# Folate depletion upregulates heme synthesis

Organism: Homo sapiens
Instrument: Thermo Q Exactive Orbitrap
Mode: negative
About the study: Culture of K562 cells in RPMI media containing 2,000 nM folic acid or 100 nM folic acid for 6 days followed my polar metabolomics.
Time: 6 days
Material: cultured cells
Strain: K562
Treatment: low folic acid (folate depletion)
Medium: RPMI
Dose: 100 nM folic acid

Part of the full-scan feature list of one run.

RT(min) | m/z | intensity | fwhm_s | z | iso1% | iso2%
2.22 | 225.040 | 3.1e5 | 9 | - | - | -
2.22 | 141.019 | 3.0e5 | 79 | - | - | -
2.22 | 183.030 | 2.5e5 | 36 | - | - | -
2.22 | 390.067 | 2.5e5 | 9 | - | - | -
2.22 | 317.041 | 2.3e5 | 7 | - | - | -
2.22 | 302.088 | 2.3e5 | 14 | - | - | -
2.22 | 171.103 | 2.1e5 | 13 | - | - | -
2.22 | 346.041 | 2.1e5 | 9 | - | - | -
2.22 | 353.062 | 2.0e5 | 19 | - | - | -
2.22 | 284.077 | 1.9e5 | 20 | - | - | -
2.22 | 396.094 | 1.8e5 | 9 | - | - | -
2.22 | 397.089 | 1.7e5 | 18 | - | - | -
2.22 | 430.099 | 1.7e5 | 9 | - | - | -
2.22 | 325.104 | 1.7e5 | 10 | - | - | -
2.22 | 367.078 | 1.7e5 | 31 | - | - | -
2.22 | 348.056 | 1.6e5 | 6 | - | - | -
2.22 | 254.697 | 1.6e5 | 11 | - | - | -
2.22 | 297.073 | 1.4e5 | 18 | - | - | -
2.22 | 154.087 | 1.3e5 | 11 | - | - | -
2.22 | 246.062 | 1.1e5 | 11 | - | - | -
2.22 | 359.109 | 1.1e5 | 6 | - | - | -
2.22 | 308.077 | 1.1e5 | 4 | - | - | -
2.22 | 293.041 | 1.1e5 | 26 | - | - | -
2.22 | 269.041 | 9.7e4 | 5 | - | - | -
2.22 | 427.099 | 9.7e4 | 26 | - | - | -
2.22 | 371.073 | 9.0e4 | 13 | - | - | -
2.22 | 375.076 | 8.8e4 | 6 | - | - | -
2.22 | 429.628 | 8.6e4 | 6 | - | - | -
2.22 | 357.083 | 8.6e4 | 13 | - | - | -
2.22 | 241.071 | 8.4e4 | 6 | - | - | -
2.22 | 337.104 | 8.2e4 | 6 | - | - | -
2.22 | 265.083 | 7.9e4 | 11 | - | - | -
2.22 | 296.060 | 7.6e4 | 4 | - | - | -
2.23 | 237.051 | 3.3e5 | 6 | - | - | -
2.23 | 309.073 | 3.1e5 | 17 | - | - | -
2.23 | 240.087 | 2.6e5 | 7 | - | - | -
2.23 | 340.104 | 2.4e5 | 9 | - | - | -
2.23 | 354.047 | 2.2e5 | 31 | - | - | -
2.23 | 285.073 | 2.0e5 | 12 | - | - | -
2.23 | 313.067 | 1.6e5 | 9 | - | - | -
2.23 | 365.073 | 8.7e4 | 9 | - | - | -
2.23 | 297.081 | 7.9e4 | 9 | - | - | -
2.25 | 300.072 | 6.8e5 | 6 | 1 | 15 | -
2.25 | 262.578 | 6.8e5 | 5 | - | - | -
2.25 | 378.044 | 6.7e5 | 6 | 1 | 24 | -
2.25 | 407.083 | 6.6e5 | 7 | 1 | 11 | 15
2.25 | 232.046 | 5.7e5 | 21 | - | - | -
2.25 | 124.040 | 5.4e5 | 15 | - | - | -
2.25 | 265.046 | 4.8e5 | 6 | - | - | -
2.25 | 155.035 | 4.4e5 | 11 | - | - | -
2.25 | 207.012 | 4.3e5 | 9 | - | - | -
2.25 | 213.040 | 4.3e5 | 17 | - | - | -
2.25 | 331.067 | 4.2e5 | 24 | - | - | -
2.25 | 142.014 | 4.0e5 | 13 | - | - | -
2.25 | 290.051 | 3.9e5 | 5 | - | - | -
2.25 | 377.073 | 3.8e5 | 10 | 1 | 15 | 23
2.25 | 384.094 | 3.7e5 | 13 | - | - | -
2.25 | 242.030 | 3.6e5 | 14 | - | - | -
2.25 | 373.089 | 3.5e5 | 5 | - | - | -
2.25 | 415.052 | 3.4e5 | 13 | - | - | -
2.25 | 304.067 | 3.3e5 | 9 | - | - | -
2.25 | 376.088 | 3.1e5 | 24 | - | - | -
2.25 | 222.041 | 3.1e5 | 10 | - | - | -
2.25 | 293.078 | 2.9e5 | 6 | - | - | -
2.25 | 388.088 | 2.8e5 | 7 | - | - | -
2.25 | 311.088 | 2.8e5 | 19 | - | - | -
2.25 | 445.098 | 2.6e5 | 9 | - | - | -
2.25 | 414.104 | 2.6e5 | 21 | - | - | -
2.25 | 327.083 | 2.4e5 | 5 | - | - | -
2.25 | 181.062 | 2.4e5 | 13 | - | - | -
2.25 | 245.129 | 2.4e5 | 9 | - | - | -
2.25 | 139.040 | 2.3e5 | 9 | - | - | -
2.25 | 315.083 | 2.0e5 | 12 | - | - | -
2.25 | 185.057 | 2.0e5 | 11 | - | - | -
2.25 | 373.078 | 1.9e5 | 12 | - | - | -
2.25 | 229.012 | 1.9e5 | 7 | - | - | -
2.25 | 403.098 | 1.9e5 | 6 | - | - | -
2.25 | 151.051 | 1.8e5 | 17 | - | - | -
2.25 | 343.078 | 1.8e5 | 30 | - | - | -
2.25 | 250.035 | 1.7e5 | 5 | - | - | -
2.25 | 413.084 | 1.7e5 | 13 | - | - | -
2.25 | 167.035 | 1.7e5 | 9 | - | - | -
2.25 | 295.046 | 1.6e5 | 10 | - | - | -
2.25 | 323.107 | 1.6e5 | 6 | - | - | -
2.25 | 277.046 | 1.6e5 | 7 | - | - | -
2.25 | 225.052 | 1.6e5 | 17 | - | - | -
2.25 | 249.051 | 1.5e5 | 9 | - | - | -
2.25 | 369.094 | 1.5e5 | 22 | - | - | -
2.25 | 253.035 | 1.4e5 | 25 | - | - | -
2.25 | 261.061 | 1.4e5 | 8 | - | - | -
2.25 | 124.988 | 1.4e5 | 19 | - | - | -
2.25 | 428.131 | 1.2e5 | 6 | - | - | -
2.25 | 127.040 | 1.2e5 | 19 | - | - | -
2.25 | 385.088 | 1.1e5 | 17 | - | - | -
2.25 | 331.078 | 1.1e5 | 14 | - | - | -
2.25 | 179.056 | 1.1e5 | 11 | - | - | -
2.25 | 235.036 | 1.1e5 | 20 | - | - | -
2.25 | 387.057 | 1.0e5 | 9 | - | - | -
2.25 | 173.045 | 1.0e5 | 9 | - | - | -
2.25 | 363.084 | 1.0e5 | 6 | - | - | -
2.25 | 316.031 | 9.9e4 | 6 | - | - | -
2.25 | 383.109 | 9.4e4 | 11 | - | - | -
2.25 | 336.073 | 9.3e4 | 6 | - | - | -
2.25 | 260.077 | 9.1e4 | 15 | - | - | -
2.25 | 301.067 | 9.1e4 | 24 | - | - | -
2.25 | 168.067 | 8.9e4 | 9 | - | - | -
2.25 | 434.094 | 8.8e4 | 4 | - | - | -
2.25 | 429.115 | 8.7e4 | 13 | - | - | -
2.25 | 336.083 | 8.7e4 | 4 | - | - | -
2.25 | 283.093 | 8.6e4 | 9 | - | - | -
2.25 | 238.072 | 8.6e4 | 4 | - | - | -
2.25 | 364.088 | 8.5e4 | 4 | - | - | -
2.25 | 395.110 | 8.3e4 | 6 | - | - | -
2.25 | 410.072 | 8.0e4 | 11 | - | - | -
2.25 | 366.094 | 8.0e4 | 6 | - | - | -
2.25 | 309.036 | 8.0e4 | 6 | - | - | -
2.25 | 295.093 | 7.8e4 | 11 | - | - | -
2.27 | 402.104 | 5.3e5 | 18 | 1 | 14 | -
2.27 | 341.099 | 2.6e5 | 21 | - | - | -
2.27 | 353.099 | 1.8e5 | 10 | - | - | -
2.27 | 443.094 | 1.2e5 | 10 | - | - | -
2.27 | 307.067 | 1.1e5 | 7 | - | - | -
2.27 | 321.109 | 9.4e4 | 6 | - | - | -
2.27 | 368.110 | 7.9e4 | 9 | - | - | -
2.29 | 234.062 | 4.6e5 | 17 | - | - | -
2.29 | 129.056 | 2.3e5 | 15 | - | - | -
2.29 | 334.094 | 2.1e5 | 13 | - | - | -
2.29 | 185.045 | 2.0e5 | 15 | - | - | -
2.29 | 125.024 | 1.8e5 | 19 | - | - | -
2.29 | 236.020 | 1.7e5 | 18 | - | - | -
2.29 | 289.020 | 1.2e5 | 24 | - | - | -
2.29 | 417.115 | 1.0e5 | 21 | - | - | -
2.29 | 401.084 | 9.2e4 | 15 | - | - | -
2.29 | 251.019 | 8.9e4 | 4 | - | - | -
2.29 | 315.055 | 7.5e4 | 26 | - | - | -
2.32 | 201.026 | 4.5e5 | 11 | - | - | -
2.32 | 201.053 | 4.3e5 | 13 | - | - | -
2.32 | 150.020 | 3.0e5 | 17 | - | - | -
2.32 | 241.048 | 1.3e5 | 13 | - | - | -
2.32 | 301.112 | 1.1e5 | 18 | - | - | -
2.32 | 629.062 | 1.1e5 | 11 | - | - | -
2.32 | 299.052 | 8.9e4 | 13 | - | - | -
2.36 | 108.009 | 4.5e5 | 19 | - | - | -
2.36 | 194.009 | 4.1e5 | 19 | - | - | -
2.36 | 267.062 | 3.4e5 | 26 | - | - | -
2.36 | 213.051 | 3.0e5 | 21 | - | - | -
2.36 | 303.054 | 2.0e5 | 13 | - | - | -
2.36 | 242.056 | 1.6e5 | 19 | - | - | -
2.36 | 307.126 | 1.3e5 | 20 | - | - | -
2.36 | 242.103 | 1.3e5 | 11 | - | - | -
2.36 | 325.031 | 1.2e5 | 11 | - | - | -
2.36 | 238.072 | 1.0e5 | 6 | - | - | -
2.36 | 214.072 | 9.7e4 | 13 | - | - | -
2.36 | 125.996 | 9.6e4 | 13 | - | - | -
2.36 | 306.073 | 8.5e4 | 11 | - | - | -
2.36 | 204.028 | 7.9e4 | 9 | - | - | -
2.36 | 250.145 | 7.5e4 | 9 | - | - | -
2.39 | 122.025 | 4.0e5 | 17 | - | - | -
2.39 | 200.962 | 3.4e5 | 9 | - | - | -
2.39 | 154.051 | 3.0e5 | 28 | - | - | -
2.39 | 239.031 | 1.8e5 | 14 | - | - | -
2.39 | 75.009 | 1.7e5 | 17 | - | - | -
2.39 | 274.028 | 1.6e5 | 13 | - | - | -
2.39 | 149.036 | 1.4e5 | 15 | - | - | -
2.39 | 105.019 | 1.2e5 | 9 | - | - | -
2.39 | 192.030 | 1.1e5 | 15 | - | - | -
2.39 | 324.036 | 1.0e5 | 17 | - | - | -
2.39 | 171.103 | 9.3e4 | 11 | - | - | -
2.39 | 264.996 | 9.1e4 | 11 | - | - | -
2.43 | 111.009 | 7.2e5 | 21 | - | - | -
2.43 | 143.035 | 3.7e5 | 28 | - | - | -
2.43 | 137.035 | 1.7e5 | 11 | - | - | -
2.43 | 849.609 | 1.1e5 | 15 | - | - | -
2.43 | 155.046 | 1.0e5 | 15 | - | - | -
2.43 | 341.063 | 1.0e5 | 22 | - | - | -
2.43 | 146.046 | 9.4e4 | 17 | - | - | -
2.47 | 172.991 | 7.4e5 | 9 | - | - | -
2.47 | 314.052 | 7.1e5 | 24 | - | - | -
2.47 | 300.109 | 6.9e5 | 24 | - | - | -
2.47 | 190.975 | 6.2e5 | 11 | - | - | -
2.47 | 217.035 | 3.7e5 | 17 | - | - | -
2.47 | 300.036 | 3.4e5 | 33 | - | - | -
2.47 | 311.052 | 3.1e5 | 14 | 1 | 17 | -
2.47 | 231.014 | 2.7e5 | 14 | - | - | -
2.47 | 192.972 | 2.4e5 | 9 | - | - | -
2.47 | 140.055 | 2.3e5 | 11 | - | - | -
2.47 | 256.082 | 2.2e5 | 32 | - | - | -
2.47 | 173.057 | 2.1e5 | 11 | - | - | -
2.47 | 255.062 | 1.8e5 | 35 | - | - | -
2.47 | 164.035 | 1.8e5 | 17 | - | - | -
2.47 | 321.073 | 1.7e5 | 29 | - | - | -
2.47 | 331.031 | 1.4e5 | 15 | - | - | -
2.47 | 301.020 | 1.2e5 | 10 | - | - | -
2.47 | 117.019 | 1.2e5 | 15 | - | - | -
2.47 | 282.911 | 1.2e5 | 5 | - | - | -
2.47 | 764.567 | 9.9e4 | 13 | - | - | -
2.47 | 275.060 | 8.9e4 | 4 | - | - | -
2.47 | 335.062 | 7.8e4 | 6 | - | - | -
2.48 | 355.067 | 2.8e5 | 13 | - | - | -
2.48 | 390.068 | 1.9e5 | 13 | - | - | -
2.50 | 196.061 | 7.7e5 | 19 | - | - | -
2.50 | 239.020 | 7.2e5 | 11 | 1 | 12 | -
2.50 | 123.020 | 3.6e5 | 13 | - | - | -
2.50 | 281.041 | 2.6e5 | 16 | - | - | -
2.50 | 125.072 | 2.2e5 | 11 | - | - | -
2.50 | 149.001 | 1.9e5 | 9 | - | - | -
2.50 | 151.003 | 1.3e5 | 11 | - | - | -
2.50 | 116.959 | 1.2e5 | 15 | - | - | -
2.50 | 170.009 | 1.1e5 | 11 | - | - | -
2.50 | 199.036 | 1.1e5 | 9 | - | - | -
2.50 | 179.046 | 9.9e4 | 26 | - | - | -
2.50 | 230.067 | 7.8e4 | 6 | - | - | -
2.50 | 233.067 | 7.5e4 | 6 | - | - | -
2.52 | 244.083 | 3.6e5 | 14 | - | - | -
2.52 | 259.009 | 2.2e5 | 10 | - | - | -
2.54 | 406.099 | 5.6e5 | 21 | 1 | 20 | -
2.54 | 166.038 | 2.7e5 | 9 | - | - | -
2.54 | 231.051 | 2.4e5 | 16 | - | - | -
2.54 | 269.078 | 1.8e5 | 35 | - | - | -
2.54 | 218.067 | 1.6e5 | 24 | - | - | -
2.54 | 171.012 | 1.5e5 | 11 | - | - | -
2.54 | 251.031 | 1.4e5 | 18 | - | - | -
2.54 | 248.973 | 1.3e5 | 6 | - | - | -
2.54 | 299.088 | 1.2e5 | 25 | - | - | -
2.54 | 313.020 | 1.0e5 | 11 | - | - | -
2.54 | 169.098 | 9.7e4 | 30 | - | - | -
2.54 | 870.589 | 9.1e4 | 13 | - | - | -
2.54 | 210.004 | 8.7e4 | 9 | - | - | -
2.54 | 298.028 | 8.7e4 | 9 | - | - | -
2.54 | 542.095 | 8.4e4 | 11 | - | - | -
2.54 | 168.082 | 8.3e4 | 9 | - | - | -
2.57 | 330.046 | 4.7e5 | 15 | 1 | 13 | -
2.57 | 311.041 | 3.8e5 | 14 | - | - | -
2.57 | 180.030 | 2.7e5 | 17 | - | - | -
2.57 | 177.527 | 1.6e5 | 21 | - | - | -
2.57 | 275.025 | 1.5e5 | 6 | - | - | -
2.57 | 258.098 | 1.4e5 | 15 | - | - | -
2.57 | 87.009 | 1.3e5 | 26 | - | - | -
2.57 | 262.064 | 7.9e4 | 17 | - | - | -
2.59 | 323.062 | 3.7e5 | 21 | - | - | -
2.61 | 297.025 | 6.5e5 | 11 | - | - | -
2.61 | 152.983 | 6.0e5 | 13 | - | - | -
2.61 | 91.022 | 5.6e5 | 15 | - | - | -
2.61 | 130.998 | 2.9e5 | 26 | - | - | -
2.61 | 339.083 | 2.9e5 | 29 | 1 | 19 | -
2.61 | 362.073 | 2.2e5 | 30 | - | - | -
2.61 | 85.029 | 2.0e5 | 11 | - | - | -
2.61 | 101.021 | 2.0e5 | 13 | - | - | -
2.61 | 543.059 | 2.0e5 | 12 | 1 | 30 | -
2.61 | 244.925 | 1.8e5 | 10 | - | - | -
2.61 | 244.985 | 1.6e5 | 11 | - | - | -
2.61 | 96.977 | 1.6e5 | 39 | - | - | -
2.61 | 373.041 | 1.4e5 | 17 | - | - | -
2.61 | 381.068 | 1.4e5 | 14 | - | - | -
2.61 | 237.001 | 1.2e5 | 6 | - | - | -
2.61 | 241.046 | 1.2e5 | 11 | - | - | -
2.61 | 219.051 | 1.1e5 | 13 | - | - | -
2.61 | 112.988 | 9.6e4 | 17 | - | - | -
2.61 | 93.034 | 8.4e4 | 9 | - | - | -
2.61 | 297.037 | 8.2e4 | 6 | - | - | -
2.61 | 444.992 | 7.6e4 | 11 | - | - | -
2.63 | 247.045 | 3.2e5 | 15 | - | - | -
2.63 | 273.073 | 1.1e5 | 26 | - | - | -
2.64 | 364.089 | 5.7e5 | 20 | 1 | 15 | -
2.64 | 345.046 | 5.0e5 | 16 | 1 | 17 | -
2.64 | 248.037 | 4.8e5 | 14 | - | - | -
2.64 | 238.035 | 4.0e5 | 21 | - | - | -
2.64 | 175.025 | 3.6e5 | 24 | - | - | -
2.64 | 245.009 | 3.4e5 | 11 | - | - | -
2.64 | 126.033 | 2.9e5 | 13 | - | - | -
2.64 | 154.999 | 2.7e5 | 19 | - | - | -
2.64 | 112.040 | 2.1e5 | 15 | - | - | -
2.64 | 512.085 | 1.9e5 | 11 | - | - | -
2.64 | 146.022 | 1.6e5 | 13 | - | - | -
2.64 | 297.036 | 1.2e5 | 6 | - | - | -
2.64 | 136.004 | 1.1e5 | 13 | - | - | -
2.64 | 500.057 | 8.1e4 | 11 | - | - | -
2.66 | 321.046 | 1.4e5 | 13 | - | - | -
2.68 | 206.991 | 5.9e5 | 17 | - | - | -
2.68 | 383.062 | 4.1e5 | 13 | 1 | 18 | -
2.68 | 74.025 | 3.2e5 | 17 | - | - | -
2.68 | 371.060 | 2.9e5 | 16 | - | - | -
2.68 | 227.031 | 2.7e5 | 16 | - | - | -
2.68 | 73.029 | 2.7e5 | 19 | - | - | -
2.68 | 204.051 | 2.3e5 | 26 | - | - | -
2.68 | 349.077 | 2.3e5 | 14 | - | - | -
2.68 | 242.031 | 2.1e5 | 18 | - | - | -
2.68 | 529.064 | 1.7e5 | 10 | - | - | -
2.68 | 491.068 | 1.6e5 | 13 | - | - | -
2.68 | 96.993 | 1.6e5 | 13 | - | - | -
2.68 | 766.536 | 1.5e5 | 21 | - | - | -
2.68 | 358.051 | 9.1e4 | 6 | - | - | -
2.68 | 236.104 | 8.9e4 | 9 | - | - | -
2.70 | 498.057 | 1.1e5 | 13 | - | - | -
2.70 | 308.218 | 9.9e4 | 15 | - | - | -
2.70 | 308.208 | 8.1e4 | 15 | - | - | -
2.72 | 261.061 | 7.7e5 | 16 | - | - | -
2.72 | 226.072 | 6.3e5 | 14 | - | - | -
2.72 | 141.030 | 4.8e5 | 15 | - | - | -
2.72 | 154.014 | 4.3e5 | 17 | - | - | -
2.72 | 499.053 | 4.0e5 | 10 | - | - | -
2.72 | 186.017 | 3.0e5 | 15 | - | - | -
2.72 | 94.030 | 3.0e5 | 17 | - | - | -
2.72 | 134.047 | 2.7e5 | 15 | - | - | -
2.72 | 113.035 | 2.4e5 | 13 | - | - | -
2.72 | 246.061 | 2.1e5 | 20 | - | - | -
2.72 | 318.046 | 1.9e5 | 21 | - | - | -
2.72 | 459.059 | 1.6e5 | 14 | - | - | -
2.72 | 306.046 | 1.5e5 | 12 | - | - | -
2.72 | 139.999 | 1.2e5 | 13 | - | - | -
2.72 | 176.981 | 1.0e5 | 13 | - | - | -
2.72 | 253.035 | 1.0e5 | 13 | - | - | -
2.72 | 512.066 | 9.7e4 | 11 | - | - | -
2.72 | 271.045 | 9.4e4 | 13 | - | - | -
2.72 | 528.068 | 7.8e4 | 4 | - | - | -
2.73 | 357.046 | 4.1e5 | 13 | - | - | -
2.75 | 161.009 | 7.6e5 | 15 | - | - | -
2.75 | 138.020 | 5.8e5 | 17 | - | - | -
2.75 | 263.041 | 5.3e5 | 15 | - | - | -
2.75 | 332.062 | 4.5e5 | 21 | - | - | -
2.75 | 82.030 | 4.0e5 | 17 | - | - | -
2.75 | 271.057 | 3.1e5 | 17 | - | - | -
2.75 | 235.046 | 2.7e5 | 13 | - | - | -
2.75 | 177.077 | 2.7e5 | 11 | - | - | -
2.75 | 203.019 | 2.3e5 | 13 | - | - | -
2.75 | 226.043 | 2.3e5 | 14 | - | - | -
2.75 | 79.006 | 2.3e5 | 17 | - | - | -
2.75 | 239.067 | 2.1e5 | 13 | - | - | -
2.75 | 85.029 | 2.1e5 | 17 | - | - | -
2.75 | 357.058 | 2.0e5 | 17 | - | - | -
2.75 | 113.012 | 1.8e5 | 15 | - | - | -
2.75 | 497.054 | 1.6e5 | 12 | - | - | -
2.75 | 257.077 | 1.3e5 | 9 | - | - | -
2.75 | 394.099 | 1.2e5 | 17 | - | - | -
2.75 | 209.057 | 1.1e5 | 13 | - | - | -
2.75 | 124.004 | 1.1e5 | 11 | - | - | -
2.75 | 171.103 | 1.0e5 | 11 | - | - | -
2.75 | 385.042 | 1.0e5 | 12 | - | - | -
2.75 | 249.051 | 1.0e5 | 19 | - | - | -
2.75 | 793.548 | 9.9e4 | 11 | - | - | -
2.75 | 511.089 | 9.6e4 | 6 | - | - | -
2.75 | 184.061 | 9.1e4 | 11 | - | - | -
2.75 | 350.073 | 8.9e4 | 11 | - | - | -
2.75 | 373.078 | 8.2e4 | 5 | - | - | -
2.75 | 366.094 | 7.5e4 | 6 | - | - | -
2.77 | 227.020 | 6.3e5 | 14 | - | - | -
2.77 | 323.088 | 5.4e5 | 20 | 1 | 23 | -
2.79 | 158.046 | 4.1e5 | 17 | - | - | -
2.79 | 155.022 | 4.0e5 | 11 | - | - | -
2.79 | 233.103 | 3.9e5 | 19 | - | - | -
2.79 | 114.056 | 2.9e5 | 15 | - | - | -
2.79 | 237.052 | 2.8e5 | 21 | - | - | -
2.79 | 214.072 | 2.7e5 | 19 | - | - | -
2.79 | 193.062 | 1.7e5 | 11 | - | - | -
2.79 | 340.068 | 1.6e5 | 7 | - | - | -
2.79 | 191.046 | 1.5e5 | 13 | - | - | -
2.79 | 371.026 | 1.3e5 | 17 | - | - | -
2.79 | 309.037 | 1.2e5 | 15 | - | - | -
2.79 | 345.094 | 1.1e5 | 26 | - | - | -
2.79 | 107.061 | 1.1e5 | 9 | - | - | -
2.79 | 229.054 | 1.0e5 | 14 | - | - | -
2.79 | 274.065 | 8.6e4 | 6 | - | - | -
2.81 | 319.031 | 2.1e5 | 14 | - | - | -
2.82 | 98.001 | 6.7e5 | 9 | - | - | -
2.82 | 200.020 | 5.8e5 | 30 | - | - | -
2.82 | 239.056 | 3.4e5 | 13 | - | - | -
2.82 | 197.045 | 2.9e5 | 17 | - | - | -
2.82 | 98.025 | 2.6e5 | 24 | - | - | -
2.82 | 75.009 | 2.0e5 | 15 | - | - | -
2.82 | 110.025 | 1.6e5 | 26 | - | - | -
2.82 | 194.046 | 1.6e5 | 9 | - | - | -
2.82 | 365.073 | 1.3e5 | 15 | - | - | -
2.82 | 200.056 | 1.2e5 | 24 | - | - | -
2.82 | 402.068 | 1.2e5 | 17 | - | - | -
2.82 | 699.500 | 9.6e4 | 9 | - | - | -
2.82 | 111.020 | 9.0e4 | 13 | - | - | -
2.82 | 364.115 | 7.5e4 | 6 | - | - | -
2.86 | 211.025 | 8.0e5 | 13 | - | - | -
2.86 | 242.067 | 7.3e5 | 18 | 1 | 16 | -
2.86 | 305.051 | 6.9e5 | 17 | 1 | 16 | -
2.86 | 121.041 | 6.0e5 | 15 | - | - | -
2.86 | 195.030 | 5.3e5 | 15 | - | - | -
2.86 | 302.052 | 5.1e5 | 35 | - | - | -
2.86 | 413.084 | 3.5e5 | 19 | - | - | -
2.86 | 217.035 | 3.3e5 | 15 | - | - | -
2.86 | 231.051 | 3.1e5 | 12 | - | - | -
2.86 | 351.083 | 3.1e5 | 21 | 1 | 15 | -
2.86 | 231.014 | 2.9e5 | 12 | - | - | -
2.86 | 215.056 | 2.1e5 | 9 | - | - | -
2.86 | 252.051 | 1.7e5 | 10 | - | - | -
2.86 | 107.023 | 1.7e5 | 9 | - | - | -
2.86 | 199.072 | 1.6e5 | 9 | - | - | -
2.86 | 284.088 | 1.5e5 | 13 | - | - | -
2.86 | 191.056 | 1.5e5 | 6 | - | - | -
2.86 | 312.083 | 1.3e5 | 6 | - | - | -
2.86 | 256.059 | 1.1e5 | 11 | - | - | -
2.86 | 257.077 | 1.1e5 | 4 | - | - | -
2.86 | 144.030 | 1.1e5 | 9 | - | - | -
2.86 | 115.040 | 9.2e4 | 11 | - | - | -
2.86 | 253.083 | 8.9e4 | 9 | - | - | -
